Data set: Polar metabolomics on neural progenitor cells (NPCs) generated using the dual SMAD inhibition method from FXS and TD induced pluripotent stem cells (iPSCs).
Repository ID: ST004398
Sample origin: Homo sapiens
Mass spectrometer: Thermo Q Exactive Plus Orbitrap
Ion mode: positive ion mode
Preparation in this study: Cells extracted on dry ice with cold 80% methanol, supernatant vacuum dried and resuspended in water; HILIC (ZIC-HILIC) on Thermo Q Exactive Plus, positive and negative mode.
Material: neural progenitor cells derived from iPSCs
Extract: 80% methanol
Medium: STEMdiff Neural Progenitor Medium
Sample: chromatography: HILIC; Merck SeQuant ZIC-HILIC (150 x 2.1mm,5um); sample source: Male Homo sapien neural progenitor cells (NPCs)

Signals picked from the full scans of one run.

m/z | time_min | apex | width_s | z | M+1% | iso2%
200.201 | 4.73 | 6.6e4 | 41 | - | - | -
345.086 | 4.73 | 6.6e4 | 11 | - | - | -
242.158 | 4.73 | 6.4e4 | 16 | - | - | -
228.123 | 4.73 | 5.0e4 | 6 | - | - | -
125.071 | 4.75 | 3.2e5 | 178 | - | - | -
298.114 | 4.75 | 2.7e5 | 17 | - | - | -
137.082 | 4.75 | 2.7e5 | 128 | - | - | -
146.081 | 4.75 | 2.6e5 | 71 | - | - | -
387.271 | 4.75 | 2.3e5 | 17 | - | - | -
163.098 | 4.75 | 2.0e5 | 148 | - | - | -
215.139 | 4.75 | 2.0e5 | 23 | - | - | -
156.138 | 4.75 | 1.2e5 | 167 | - | - | -
144.138 | 4.75 | 1.1e5 | 168 | - | - | -
116.107 | 4.75 | 9.9e4 | 121 | - | - | -
209.069 | 4.75 | 7.8e4 | 37 | - | - | -
194.139 | 4.75 | 7.6e4 | 17 | - | - | -
522.597 | 4.75 | 5.9e4 | 26 | - | - | -
141.139 | 4.75 | 5.5e4 | 23 | - | - | -
209.154 | 4.75 | 5.2e4 | 14 | - | - | -
174.149 | 4.75 | 5.0e4 | 14 | - | - | -
320.096 | 4.75 | 4.4e4 | 9 | - | - | -
166.079 | 4.77 | 4.0e5 | 10 | - | - | -
91.055 | 4.77 | 3.1e5 | 18 | - | - | -
387.194 | 4.77 | 2.1e5 | 13 | 1 | 24 | -
166.076 | 4.77 | 1.7e5 | 14 | - | - | -
156.065 | 4.77 | 1.5e5 | 17 | - | - | -
75.056 | 4.77 | 1.4e5 | 150 | - | - | -
332.129 | 4.77 | 9.2e4 | 14 | - | - | -
174.076 | 4.77 | 7.2e4 | 38 | - | - | -
154.086 | 4.77 | 7.2e4 | 50 | - | - | -
142.097 | 4.77 | 7.2e4 | 14 | - | - | -
165.113 | 4.77 | 7.0e4 | 51 | - | - | -
428.275 | 4.77 | 6.4e4 | 13 | - | - | -
189.123 | 4.77 | 6.2e4 | 16 | - | - | -
102.047 | 4.77 | 5.6e4 | 9 | - | - | -
173.082 | 4.77 | 5.0e4 | 11 | - | - | -
146.154 | 4.77 | 4.8e4 | 17 | - | - | -
241.154 | 4.80 | 5.2e5 | 20 | - | - | -
107.049 | 4.80 | 5.1e5 | 21 | - | - | -
86.061 | 4.80 | 4.3e5 | 81 | - | - | -
